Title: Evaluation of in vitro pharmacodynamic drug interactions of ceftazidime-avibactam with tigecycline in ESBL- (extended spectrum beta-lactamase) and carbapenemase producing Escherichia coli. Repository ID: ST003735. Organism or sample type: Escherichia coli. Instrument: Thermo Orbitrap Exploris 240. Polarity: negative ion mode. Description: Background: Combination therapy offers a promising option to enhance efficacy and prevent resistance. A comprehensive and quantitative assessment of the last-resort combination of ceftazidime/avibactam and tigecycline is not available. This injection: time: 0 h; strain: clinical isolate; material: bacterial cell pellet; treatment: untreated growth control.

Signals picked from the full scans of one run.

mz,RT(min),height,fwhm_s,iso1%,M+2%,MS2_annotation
60.0174,0.03,2.5e6,2,-,-,
106.0412,0.06,1.9e7,8,-,-,C5H4N3-
106.0412,0.10,1.2e7,5,-,-,C5H4N3-
83.0251,0.10,3.7e6,2,-,-,C3H3N2O-
60.0173,0.10,2.7e6,4,-,-,
60.0174,0.14,2.6e6,3,-,-,
73.0296,0.15,3.3e6,8,-,-,
106.0412,0.20,1.9e7,3,5,-,C5H4N3-
65.0146,0.20,4.9e6,5,-,-,
73.0296,0.21,3.4e6,5,-,-,
65.0146,0.22,2.7e6,2,-,-,
60.0173,0.26,2.8e6,7,-,-,
73.0296,0.27,3.7e6,6,-,-,
83.0251,0.27,3.3e6,6,-,-,C3H3N2O-
106.0412,0.30,1.2e7,4,-,-,C5H4N3-
73.0296,0.33,3.8e6,4,-,-,
61.9884,0.34,3.3e6,11,-,-,
60.0173,0.34,2.8e6,4,-,-,
60.0173,0.37,2.6e6,2,-,-,
106.0412,0.38,1.7e7,2,5,-,C5H4N3-
65.0146,0.38,3.4e6,4,-,-,
83.0251,0.38,3.1e6,3,-,-,C3H3N2O-
60.0174,0.42,2.5e6,3,-,-,
73.0295,0.46,4.2e6,4,-,-,
60.0174,0.46,3.0e6,2,-,-,
106.0412,0.47,5.7e6,9,-,-,C5H4N3-
65.0146,0.49,4.4e6,5,-,-,
83.0251,0.49,3.5e6,6,3,-,C3H3N2O-
106.0411,0.50,1.4e7,3,-,-,C5H4N3-
61.9884,0.50,2.6e6,4,-,-,
73.0296,0.52,4.3e6,11,-,-,
106.0411,0.54,8.8e6,3,-,-,C5H4N3-
73.0295,0.55,4.4e6,3,-,-,
106.0411,0.56,2.0e7,5,-,-,C5H4N3-
60.0173,0.56,2.6e6,2,-,-,
106.0411,0.58,1.1e7,4,-,-,C5H4N3-
73.0295,0.61,4.4e6,2,-,-,
61.9884,0.63,2.9e6,11,-,-,
65.0146,0.64,4.4e6,8,-,-,
83.0251,0.64,2.7e6,3,-,-,C3H3N2O-
106.0412,0.67,1.8e7,3,5,-,C5H4N3-
637.5351,0.68,1.8e7,4,48,11,
595.5420,0.68,9.7e6,3,37,9,C36H71N2O4-
473.2829,0.68,9.2e6,4,28,5,C28H42O4P-
623.5730,0.68,5.1e6,3,43,9,C38H75N2O4-
485.2828,0.69,1.2e7,5,32,6,
73.0296,0.70,4.9e6,23,-,-,
409.4056,0.70,3.1e6,4,31,-,
421.2271,0.71,9.2e6,4,23,4,C20H37O7S-
367.3587,0.71,4.5e6,4,24,-,
339.3271,0.72,4.3e7,4,23,3,
374.2454,0.72,3.8e7,4,19,2,
434.2665,0.72,2.3e7,4,25,4,
390.2404,0.72,9.3e6,4,26,3,C21H32N3O4-
205.1599,0.72,6.0e6,4,15,-,
321.2106,0.72,5.8e6,4,16,-,C16H33O4S-
233.1548,0.72,5.4e6,4,19,-,
83.0251,0.72,5.3e6,3,-,-,C3H3N2O-
323.2958,0.72,3.2e6,6,24,-,
430.2636,0.72,2.9e6,4,29,-,
420.2510,0.72,2.6e6,4,24,-,
221.1548,0.72,2.5e6,4,15,-,
248.1657,0.73,3.8e6,4,21,-,
293.1794,0.74,4.5e7,4,14,4,
211.1341,0.74,2.0e7,4,10,-,C12H19O3-
402.2325,0.74,6.5e6,4,26,-,
297.2799,0.74,6.0e6,5,21,-,
239.0598,0.74,3.8e6,4,-,-,C8H15O6S-
353.2160,0.74,3.7e6,6,24,-,
193.0871,0.74,3.6e6,4,11,-,
337.2059,0.74,2.6e6,4,22,-,
325.1844,0.75,3.1e8,5,18,4,C18H29O3S-
265.1480,0.75,2.1e8,4,12,4,C12H26O4S [M-H]-
339.2002,0.75,1.6e8,4,17,3,
283.2643,0.75,1.5e8,5,20,1,
319.2314,0.75,2.0e7,5,15,4,C17H35O3S-
309.1744,0.75,8.3e6,5,16,27,
60.0173,0.75,3.4e6,16,-,-,
311.1688,0.76,2.5e8,6,17,4,C17H27O3S-
281.2487,0.76,6.4e7,6,18,2,
305.2157,0.76,5.3e7,6,16,4,
269.2487,0.76,1.6e7,6,17,-,
353.2009,0.76,3.5e6,6,23,-,
255.2331,0.77,1.9e8,5,16,1,
279.2330,0.77,9.0e6,6,19,-,
241.2175,0.77,8.2e6,6,19,-,
277.2173,0.77,6.3e6,6,15,-,
253.2174,0.78,9.5e7,5,15,2,
165.0559,0.78,3.1e7,3,9,-,
239.2018,0.78,3.7e6,6,21,-,
267.2330,0.78,3.3e6,6,-,-,
291.2000,0.79,1.4e8,6,15,4,C15H31O3S-
297.1530,0.79,9.6e7,5,16,4,
353.1795,0.79,2.5e6,5,26,-,
227.2018,0.80,2.1e7,5,18,-,
277.1844,0.81,2.1e8,4,14,4,C14H29O3S-
225.1862,0.81,1.1e7,4,17,-,C14H25O2-
213.1861,0.81,5.4e6,5,15,-,
339.1640,0.81,3.9e6,5,24,-,
309.1530,0.81,3.6e6,4,15,14,
321.1744,0.81,3.1e6,5,17,93,C15H29O5S-
747.5180,0.82,1.8e7,5,43,10,PG 34:1; C40H77O10P [M-H]-
745.5020,0.82,1.5e7,6,44,-,PG 34:2; C40H75O10P [M-H]-
717.4707,0.82,6.0e6,5,39,-,PG 32:2; C38H71O10P [M-H]-
325.1482,0.82,4.3e6,4,20,-,
279.1274,0.82,3.2e6,4,-,-,
295.1374,0.82,3.0e6,3,22,-,
297.2436,0.82,2.8e6,6,26,-,
319.1949,0.82,2.5e6,4,17,11,
719.4864,0.83,3.1e7,5,38,7,PG 32:1; C38H73O10P [M-H]-
199.1705,0.83,1.5e7,4,16,-,
165.0559,0.83,1.3e7,3,-,-,
773.5331,0.83,8.1e6,7,52,-,PG 36:2; C42H79O10P [M-H]-
305.1794,0.83,6.8e6,4,17,6,
691.4551,0.83,4.3e6,4,38,-,PG 30:1; C36H69O10P [M-H]-
693.4712,0.83,4.0e6,4,34,-,
355.1954,0.83,3.1e6,4,-,-,
291.1638,0.84,9.4e6,4,14,6,C14H27O4S-
341.1796,0.84,4.9e6,3,23,8,
197.1549,0.84,4.7e6,4,14,-,
185.1549,0.84,4.6e6,3,10,-,
269.2125,0.84,2.9e6,4,20,-,
311.1866,0.85,9.8e6,3,18,-,
307.1951,0.85,6.7e6,3,15,-,
249.1532,0.85,5.1e6,3,14,-,
327.1638,0.85,4.4e6,3,22,9,
236.0964,0.86,1.9e7,3,8,-,C9H18NO4S-
171.1393,0.86,9.7e6,3,7,-,
309.1708,0.86,6.5e6,3,18,-,
293.1758,0.86,4.3e6,3,22,-,
157.1236,0.87,2.5e7,2,10,-,
605.3390,0.87,6.3e6,2,27,-,
649.3650,0.87,4.7e6,2,35,8,
693.3909,0.87,3.6e6,3,31,7,
686.4762,0.89,6.9e6,7,39,-,
517.2868,0.89,6.0e6,2,-,-,
561.3128,0.89,6.0e6,2,28,-,
660.4608,0.89,5.3e6,6,40,-,
478.2943,0.89,3.8e6,2,-,-,LPE 18:1; C23H46NO7P [M-H]-
452.2787,0.89,3.8e6,2,22,-,
242.1763,0.89,3.2e6,3,-,-,C13H24NO3-
688.4920,0.90,2.6e7,8,40,8,
714.5076,0.90,1.2e7,8,40,-,PE 34:2; C39H74NO8P [M-H]-
716.5238,0.90,8.3e6,8,44,10,
742.5389,0.90,3.8e6,8,38,10,
662.4770,0.90,3.2e6,8,45,10,PE 30:0; C35H70NO8P [M-H]-
60.0173,0.91,3.0e6,14,-,-,
73.0296,0.97,4.3e6,6,-,-,
60.0174,1.14,2.8e6,2,-,-,
73.0295,1.16,2.7e6,16,-,-,
111.0201,1.21,2.5e6,3,-,-,C4H3N2O2-
106.0412,1.22,1.0e7,3,-,-,C5H4N3-
157.1235,1.25,7.7e6,6,10,-,
111.0201,1.26,7.9e6,3,-,-,
83.0251,1.26,7.3e6,4,-,-,C3H3N2O-
65.0145,1.26,4.3e6,2,-,-,
106.0411,1.27,3.4e7,4,5,-,C5H4N3-
107.0364,1.27,2.9e6,5,-,-,
111.0201,1.30,1.1e7,8,-,-,
65.0146,1.30,7.3e6,3,3,-,
325.1844,1.31,1.8e7,8,17,4,C18H29O3S-
339.2002,1.31,5.5e6,8,22,2,
61.9884,1.33,7.7e6,7,-,-,
311.1687,1.35,2.8e7,9,17,4,C17H27O3S-
83.0251,1.37,7.8e6,2,-,-,C3H3N2O-
297.1530,1.38,1.8e7,7,17,4,
73.0295,1.38,2.6e6,5,-,-,
143.1079,1.38,2.6e6,4,8,-,
83.0251,1.40,1.1e7,3,3,-,C3H3N2O-
305.2156,1.42,3.9e6,11,15,5,
291.2000,1.43,1.7e7,11,15,4,C15H31O3S-
65.0146,1.44,8.9e6,5,-,-,
293.1759,1.45,3.5e7,4,16,1,
277.1843,1.45,3.0e7,10,15,5,C14H29O3S-
106.0411,1.45,2.8e7,4,-,-,C5H4N3-
236.1055,1.46,2.5e6,4,14,-,
309.1706,1.47,2.5e6,6,15,-,C17H25O5-
107.0364,1.48,5.6e6,3,-,-,
145.0521,1.48,3.2e6,3,6,-,
107.0445,1.48,2.9e6,3,-,-,
65.0146,1.51,1.5e7,6,-,-,
236.0964,1.52,2.0e7,4,9,4,C9H18NO4S-
249.1531,1.53,2.5e6,4,11,-,C12H25O3S-
106.0412,1.54,3.1e7,7,-,-,C5H4N3-
719.4865,1.54,2.8e7,4,41,7,PG 32:1; C38H73O10P [M-H]-
747.5180,1.54,1.9e7,4,45,10,PG 34:1; C40H77O10P [M-H]-
745.5021,1.54,1.4e7,4,43,-,PG 34:2; C40H75O10P [M-H]-
773.5332,1.54,8.6e6,4,42,11,PG 36:2; C42H79O10P [M-H]-
717.4709,1.54,4.1e6,4,40,-,PG 32:2; C38H71O10P [M-H]-
693.4712,1.54,3.5e6,3,35,9,
291.1638,1.54,3.4e6,5,15,-,C14H27O4S-
691.4552,1.54,3.1e6,4,47,-,PG 30:1; C36H69O10P [M-H]-
174.9031,1.54,3.1e6,4,-,-,
341.1796,1.55,5.0e6,3,18,7,C18H29O4S-
241.0542,1.55,3.9e6,3,12,-,C11H13O4S-
187.0072,1.56,1.7e7,2,7,-,
307.1950,1.56,7.6e6,2,14,-,
327.1638,1.56,7.2e6,3,15,5,C17H27O4S-
313.1481,1.56,3.5e6,3,17,9,
293.1799,1.57,1.1e7,2,-,-,C14H29O4S-
